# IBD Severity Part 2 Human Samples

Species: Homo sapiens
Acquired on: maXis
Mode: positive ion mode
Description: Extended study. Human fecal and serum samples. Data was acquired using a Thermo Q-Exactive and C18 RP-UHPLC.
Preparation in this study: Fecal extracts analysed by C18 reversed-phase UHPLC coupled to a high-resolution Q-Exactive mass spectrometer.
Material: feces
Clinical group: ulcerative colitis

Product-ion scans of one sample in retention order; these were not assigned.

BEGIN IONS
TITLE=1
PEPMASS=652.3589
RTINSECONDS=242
644.862 19
644.357 31
640.375 20
622.038 19
569.312 14
525.282 28
518.452 13
485.217 15
481.259 19
464.271 17
437.239 47
349.186 30
327.175 13
311.113 14
305.159 26
287.151 22
261.132 26
244.129 14
243.127 33
201.115 14
199.100 17
177.112 42
173.090 17
133.086 100
113.061 14
89.061 36
END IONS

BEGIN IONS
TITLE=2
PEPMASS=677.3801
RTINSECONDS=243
675.861 23
675.810 6
675.358 37
674.857 67
674.355 100
666.879 11
525.291 5
419.232 6
393.207 12
371.223 8
349.177 8
327.175 5
239.151 7
227.102 5
195.120 7
177.113 25
155.069 9
134.090 5
133.086 43
89.060 31
END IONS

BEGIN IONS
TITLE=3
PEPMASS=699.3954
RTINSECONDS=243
697.882 20
697.357 32
696.873 54
696.365 100
678.338 14
677.985 14
671.159 15
644.012 96
635.479 14
581.222 19
536.316 16
535.714 13
503.295 18
459.277 25
437.239 16
305.158 15
265.168 15
221.134 30
195.128 13
184.105 16
177.111 36
175.099 20
133.087 91
89.061 33
87.046 17
END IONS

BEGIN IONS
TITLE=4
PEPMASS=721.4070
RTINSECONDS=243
719.886 32
719.381 41
718.888 100
718.385 76
687.446 15
686.878 14
674.328 15
655.849 14
644.016 14
473.251 15
452.136 14
406.217 13
177.112 17
133.086 31
END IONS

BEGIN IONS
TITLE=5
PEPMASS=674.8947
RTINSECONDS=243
666.863 16
666.361 33
625.109 14
569.331 18
482.269 14
481.263 19
478.093 14
463.265 13
423.336 14
419.228 14
415.727 13
393.210 19
376.200 14
371.228 17
350.182 16
331.180 46
316.110 14
309.182 19
305.160 36
303.166 14
287.156 23
283.171 14
239.153 20
217.111 19
177.112 68
133.086 100
89.062 79
87.046 20
END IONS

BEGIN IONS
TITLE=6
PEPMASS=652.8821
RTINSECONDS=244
651.254 10
622.035 17
466.861 10
393.208 17
375.201 14
371.231 12
331.177 24
327.204 13
307.170 11
283.179 35
265.157 16
243.118 12
239.153 25
221.141 24
219.125 14
217.103 14
201.117 14
200.099 16
195.121 17
177.113 77
175.097 23
155.071 20
151.099 10
133.087 100
120.085 13
111.043 14
89.060 76
87.047 17
END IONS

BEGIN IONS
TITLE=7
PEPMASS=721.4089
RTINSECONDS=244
719.901 16
719.396 54
718.894 95
718.377 86
701.328 15
697.824 15
547.104 17
481.258 15
437.227 19
375.205 17
371.233 18
331.185 18
327.203 38
283.178 25
261.136 28
179.123 17
178.112 28
177.112 58
156.079 20
133.087 100
131.072 26
89.060 38
END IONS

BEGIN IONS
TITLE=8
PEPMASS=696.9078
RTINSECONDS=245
689.390 25
688.883 31
688.374 26
685.841 30
683.409 23
593.308 22
591.291 25
582.387 20
525.286 30
503.266 22
459.751 30
437.244 36
419.228 29
371.230 38
327.208 31
317.111 22
305.159 39
243.117 24
221.155 24
219.126 24
199.097 24
177.110 41
133.086 100
89.059 61
END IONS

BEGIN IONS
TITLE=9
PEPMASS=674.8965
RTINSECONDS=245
673.226 9
667.377 7
655.384 8
647.798 6
574.750 7
565.101 8
551.310 10
495.087 7
481.261 7
419.239 8
371.227 9
349.185 9
331.171 7
313.165 7
287.149 16
265.172 9
239.146 21
225.114 9
221.139 12
219.122 9
199.096 18
195.121 8
177.113 34
175.098 11
155.070 13
133.087 100
89.061 32
87.047 8
END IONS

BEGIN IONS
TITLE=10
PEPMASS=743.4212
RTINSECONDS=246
741.891 33
741.384 39
740.900 66
740.401 46
732.907 16
705.980 17
696.173 13
644.012 15
622.036 14
481.266 16
463.256 23
415.111 13
390.474 13
349.192 13
331.174 15
283.177 13
265.168 23
221.138 26
195.122 15
177.113 38
133.087 100
89.059 20
END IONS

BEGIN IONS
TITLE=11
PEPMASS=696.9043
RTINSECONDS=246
656.680 8
655.478 9
651.606 9
622.053 8
547.964 7
437.237 9
419.237 8
393.208 8
376.207 8
375.195 8
371.228 8
364.208 7
283.178 21
277.164 9
265.162 16
263.154 13
245.141 9
243.124 8
221.137 15
199.114 7
195.124 21
178.115 13
177.110 15
175.097 14
155.070 11
133.087 100
89.060 55
END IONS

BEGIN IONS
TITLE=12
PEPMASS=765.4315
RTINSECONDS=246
763.420 38
762.933 48
762.413 68
754.908 29
711.975 34
705.989 40
699.357 39
644.012 100
622.027 35
177.113 70
155.073 31
140.071 36
136.076 37
133.090 29
END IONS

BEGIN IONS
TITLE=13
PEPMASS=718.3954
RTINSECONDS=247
716.431 13
715.398 14
711.408 15
710.911 37
710.402 20
606.820 14
587.121 14
463.259 19
437.245 17
393.217 20
331.182 26
327.201 25
283.181 15
261.131 20
195.123 13
177.113 47
155.072 14
133.087 100
89.060 35
END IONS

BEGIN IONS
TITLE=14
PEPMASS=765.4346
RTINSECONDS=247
763.907 25
763.417 97
762.911 100
762.405 40
754.950 33
754.433 36
706.008 31
700.610 24
644.004 49
459.271 28
415.254 27
375.202 31
350.190 25
221.135 30
177.112 29
133.088 81
132.989 25
89.060 63
END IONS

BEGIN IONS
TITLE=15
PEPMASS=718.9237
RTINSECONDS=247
717.270 12
711.406 16
644.013 12
638.039 11
622.021 13
577.334 11
537.168 10
507.277 10
419.242 12
332.179 13
331.174 13
287.156 10
283.175 34
263.142 11
205.112 10
201.113 10
177.113 70
133.086 100
89.059 39
END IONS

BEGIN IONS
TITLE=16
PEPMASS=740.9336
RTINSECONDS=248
732.417 58
706.217 30
693.453 29
645.036 33
644.017 31
622.039 30
557.549 36
525.293 28
518.832 36
419.224 28
415.256 32
357.185 31
349.183 42
331.674 46
283.186 41
265.169 32
261.132 53
177.115 56
133.087 74
91.074 32
89.059 100
END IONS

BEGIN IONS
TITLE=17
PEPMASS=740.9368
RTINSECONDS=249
732.911 22
713.961 17
676.929 14
644.006 26
393.216 17
354.217 13
327.203 14
289.162 15
269.125 14
243.118 15
221.141 24
219.125 16
206.114 22
199.100 14
178.120 18
177.112 61
133.086 100
131.072 17
89.059 35
END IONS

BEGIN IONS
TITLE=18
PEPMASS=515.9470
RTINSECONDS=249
481.265 85
437.238 53
309.157 54
261.147 52
133.088 64
89.062 100
END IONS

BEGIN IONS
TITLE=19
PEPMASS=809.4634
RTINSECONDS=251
807.443 62
807.191 61
806.940 100
806.461 39
719.023 36
718.537 36
658.261 38
622.038 43
419.232 40
380.118 37
175.096 58
151.097 53
133.083 78
89.061 66
END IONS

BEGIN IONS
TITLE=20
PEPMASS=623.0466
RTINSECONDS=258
558.016 35
541.009 14
540.007 100
478.991 5
477.989 31
475.994 17
457.978 6
455.989 17
415.972 15
413.976 11
393.971 15
351.958 6
331.953 8
289.942 4
125.992 6
END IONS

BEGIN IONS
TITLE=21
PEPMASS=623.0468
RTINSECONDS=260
558.018 25
541.010 12
540.006 100
477.989 37
475.995 20
455.988 15
415.974 11
413.978 10
393.972 17
353.958 5
351.962 4
331.955 10
289.945 5
END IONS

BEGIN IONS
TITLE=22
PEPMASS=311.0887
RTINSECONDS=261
245.103 6
230.081 6
218.025 5
173.058 15
157.079 8
156.078 100
156.012 33
155.067 5
154.061 15
141.054 11
127.051 9
108.044 71
93.053 4
92.050 38
65.040 5
END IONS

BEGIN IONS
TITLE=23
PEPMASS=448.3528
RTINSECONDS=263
432.335 7
431.336 30
430.331 100
428.318 4
128.071 11
END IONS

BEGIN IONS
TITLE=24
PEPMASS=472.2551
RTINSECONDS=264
347.163 16
303.169 5
181.103 8
180.101 100
136.112 5
124.076 11
123.050 5
END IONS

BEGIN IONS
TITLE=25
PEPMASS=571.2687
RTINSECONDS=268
463.244 7
413.332 5
412.324 11
353.178 6
318.120 16
317.113 100
300.106 6
299.105 18
138.092 5
130.066 25
END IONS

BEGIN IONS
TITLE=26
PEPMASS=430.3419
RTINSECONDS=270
376.079 6
274.228 7
273.220 10
255.211 18
232.935 7
161.132 28
147.121 12
140.106 8
128.071 100
100.076 30
END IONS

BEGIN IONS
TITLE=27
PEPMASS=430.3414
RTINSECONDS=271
414.344 7
289.078 7
273.217 12
255.209 22
178.123 9
164.002 7
162.137 17
161.133 33
159.118 7
158.120 12
156.104 8
155.131 7
142.942 7
140.108 8
129.074 17
128.071 100
107.086 8
100.077 16
84.960 7
END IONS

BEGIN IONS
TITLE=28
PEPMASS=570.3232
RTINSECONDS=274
552.299 4
511.290 13
510.288 21
493.289 5
492.283 9
473.346 4
463.253 11
454.342 5
431.344 6
430.333 10
413.323 10
412.321 30
394.314 9
365.292 5
353.176 23
318.113 10
317.114 100
299.102 18
255.211 7
130.065 20
121.066 4
END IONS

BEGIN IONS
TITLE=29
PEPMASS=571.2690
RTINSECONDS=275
525.236 4
510.291 10
413.322 5
412.315 5
394.311 6
353.178 4
319.124 5
318.118 13
317.114 100
299.105 17
130.065 14
END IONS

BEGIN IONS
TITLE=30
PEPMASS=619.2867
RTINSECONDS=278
558.017 28
541.003 7
540.007 100
477.988 30
475.996 14
457.978 5
455.987 14
415.973 15
413.975 7
393.972 14
351.960 6
331.952 6
END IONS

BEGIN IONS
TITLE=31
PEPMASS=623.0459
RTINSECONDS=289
558.019 30
541.009 10
540.006 100
478.979 5
477.989 32
475.993 24
455.988 14
415.973 13
413.976 9
393.970 13
351.960 7
331.953 11
END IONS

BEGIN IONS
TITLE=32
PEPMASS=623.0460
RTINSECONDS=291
559.019 5
558.016 34
541.010 12
540.007 100
477.990 42
475.997 22
457.991 5
455.986 15
415.975 12
413.977 12
395.969 5
393.969 17
373.965 5
353.956 7
331.954 9
END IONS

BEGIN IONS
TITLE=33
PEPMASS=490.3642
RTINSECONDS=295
472.341 14
431.335 41
430.333 100
413.329 10
412.321 57
394.305 4
384.301 11
383.294 29
275.224 4
274.225 16
273.222 76
256.222 5
255.210 23
178.122 5
165.092 10
164.108 5
161.133 36
161.096 10
156.107 4
147.117 7
140.106 5
135.120 4
133.102 4
121.064 11
120.085 5
109.103 5
105.069 4
100.076 6
END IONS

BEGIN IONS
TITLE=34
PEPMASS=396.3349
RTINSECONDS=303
228.106 74
105.072 100
98.097 99
END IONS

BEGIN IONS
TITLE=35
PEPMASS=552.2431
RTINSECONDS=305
527.198 5
513.195 5
512.203 10
511.203 39
495.232 5
494.199 16
493.193 63
449.258 4
448.242 6
447.251 5
432.251 7
431.248 41
415.239 5
414.239 22
413.236 100
396.230 9
395.225 56
END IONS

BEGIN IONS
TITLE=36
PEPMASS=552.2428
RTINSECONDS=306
529.216 6
527.210 4
513.202 4
512.210 19
511.204 56
495.190 9
494.197 20
493.192 87
449.255 6
432.260 5
431.249 40
415.244 5
414.238 36
413.236 100
411.222 7
396.232 18
395.227 62
393.208 6
215.181 8
147.120 4
END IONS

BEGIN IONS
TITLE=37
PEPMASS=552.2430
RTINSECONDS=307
513.208 8
512.209 13
511.204 58
495.196 9
494.195 17
493.194 72
447.246 5
432.252 13
431.246 41
429.236 6
415.240 4
414.239 22
413.237 100
411.223 17
403.119 5
396.235 6
395.225 93
393.212 5
272.999 6
215.179 8
107.084 5
END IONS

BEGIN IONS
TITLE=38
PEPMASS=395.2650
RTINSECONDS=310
339.075 100
303.048 85
179.071 59
158.946 63
75.027 60
END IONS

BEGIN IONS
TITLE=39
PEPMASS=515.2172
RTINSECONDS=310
515.210 4
435.246 17
417.240 11
397.263 9
396.261 28
395.257 100
144.935 5
142.940 65
END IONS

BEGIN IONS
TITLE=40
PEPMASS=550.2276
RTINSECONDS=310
547.211 5
546.215 9
545.207 30
529.199 8
528.202 35
527.199 100
510.191 12
509.189 44
465.252 5
448.244 26
447.242 85
430.234 15
429.231 24
413.234 4
412.228 8
411.224 31
END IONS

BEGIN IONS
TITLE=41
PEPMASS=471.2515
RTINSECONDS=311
429.258 7
356.268 26
355.264 64
338.253 11
337.253 48
319.239 7
310.262 27
309.259 100
259.171 7
245.155 13
241.161 7
233.155 7
227.143 17
215.180 14
211.151 8
201.163 16
199.151 10
187.151 8
161.132 7
159.116 16
149.132 9
147.117 16
145.101 16
133.101 13
109.102 8
107.086 10
95.086 13
81.072 6
END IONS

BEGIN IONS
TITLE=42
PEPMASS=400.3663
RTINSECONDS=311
398.343 100
299.047 18
241.202 17
240.909 17
217.014 20
98.097 25
END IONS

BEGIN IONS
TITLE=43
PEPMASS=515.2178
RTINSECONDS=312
515.218 4
435.252 14
418.241 6
417.236 9
396.259 33
395.256 100
162.114 11
142.939 79
END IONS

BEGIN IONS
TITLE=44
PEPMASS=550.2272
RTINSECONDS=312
546.209 7
545.209 33
529.204 13
528.202 28
527.198 100
511.190 4
510.193 7
509.187 36
465.251 5
448.250 21
447.244 74
430.233 12
429.229 32
412.226 6
411.221 24
END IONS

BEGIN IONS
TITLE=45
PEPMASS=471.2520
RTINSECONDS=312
356.266 18
355.263 62
338.256 14
337.254 37
319.242 18
310.263 19
309.258 100
259.171 8
255.173 8
245.154 22
227.178 9
227.144 24
215.179 23
213.165 19
201.163 27
199.146 14
187.147 9
185.134 18
171.119 11
159.119 11
145.105 8
135.118 8
135.082 11
123.079 8
109.101 8
107.085 12
105.069 9
95.085 10
END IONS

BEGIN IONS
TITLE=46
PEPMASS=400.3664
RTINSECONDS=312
398.339 100
202.147 26
END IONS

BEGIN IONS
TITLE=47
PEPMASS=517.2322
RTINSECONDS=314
419.256 4
395.256 16
160.950 5
144.935 6
142.939 100
END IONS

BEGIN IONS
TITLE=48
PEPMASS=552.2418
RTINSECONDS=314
548.227 7
545.212 9
531.214 13
530.217 26
529.215 87
528.196 19
527.197 55
512.208 40
511.202 78
509.186 16
495.206 9
494.198 28
493.196 65
450.256 12
449.256 27
448.240 17
447.243 41
432.250 29
431.247 58
429.235 10
414.240 31
413.234 100
411.224 20
397.232 7
396.235 12
395.227 69
393.210 10
142.942 7
END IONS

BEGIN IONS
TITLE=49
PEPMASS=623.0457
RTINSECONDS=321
558.016 31
541.007 11
540.007 100
477.990 36
475.995 16
457.987 6
455.986 18
415.973 14
413.978 12
395.968 5
393.970 17
391.973 5
351.962 5
331.954 11
END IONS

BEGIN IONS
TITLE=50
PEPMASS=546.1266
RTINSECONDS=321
530.115 7
529.108 30
528.104 93
512.104 6
511.096 47
510.095 100
493.084 14
492.082 44
491.296 9
490.297 15
464.091 6
349.087 5
337.253 28
331.071 4
319.246 8
309.254 5
296.209 4
236.095 9
227.183 4
227.141 8
213.162 5
199.147 5
185.135 5
154.049 8
119.088 6
END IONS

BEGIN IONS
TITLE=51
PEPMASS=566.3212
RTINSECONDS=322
549.301 61
548.299 100
455.156 36
431.305 37
END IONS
